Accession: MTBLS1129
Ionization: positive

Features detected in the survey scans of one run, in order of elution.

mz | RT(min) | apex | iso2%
610.417 | 8.13 | 4.0e3 | -
248.055 | 8.13 | 4.0e3 | -
779.394 | 8.13 | 4.0e3 | -
766.568 | 8.13 | 3.6e3 | -
491.368 | 8.13 | 3.5e3 | -
810.595 | 8.14 | 2.3e4 | -
625.391 | 8.14 | 2.2e4 | -
830.561 | 8.14 | 2.1e4 | -
675.543 | 8.14 | 2.1e4 | -
754.535 | 8.14 | 2.1e4 | -
339.182 | 8.14 | 2.0e4 | 31
463.202 | 8.14 | 1.8e4 | -
459.283 | 8.14 | 1.7e4 | -
378.209 | 8.14 | 1.2e4 | -
465.236 | 8.14 | 9.0e3 | -
776.516 | 8.14 | 7.8e3 | -
756.548 | 8.14 | 7.7e3 | -
236.070 | 8.14 | 7.6e3 | -
362.238 | 8.14 | 6.5e3 | -
643.255 | 8.14 | 6.3e3 | -
505.349 | 8.14 | 6.3e3 | -
768.581 | 8.14 | 5.9e3 | -
218.148 | 8.14 | 5.2e3 | -
813.684 | 8.14 | 5.2e3 | -
852.545 | 8.14 | 5.1e3 | -
833.648 | 8.14 | 4.7e3 | -
443.251 | 8.14 | 3.6e3 | -
499.221 | 8.14 | 3.5e3 | -
380.210 | 8.14 | 2.5e4 | 34
651.565 | 8.14 | 2.4e4 | -
808.577 | 8.14 | 1.8e4 | -
551.233 | 8.14 | 1.2e4 | -
469.231 | 8.14 | 1.1e4 | -
725.552 | 8.14 | 1.1e4 | -
337.103 | 8.14 | 1.0e4 | -
247.241 | 8.14 | 9.0e3 | -
816.591 | 8.14 | 8.7e3 | 23
832.576 | 8.14 | 8.4e3 | -
283.261 | 8.14 | 6.3e3 | -
563.431 | 8.14 | 6.0e3 | -
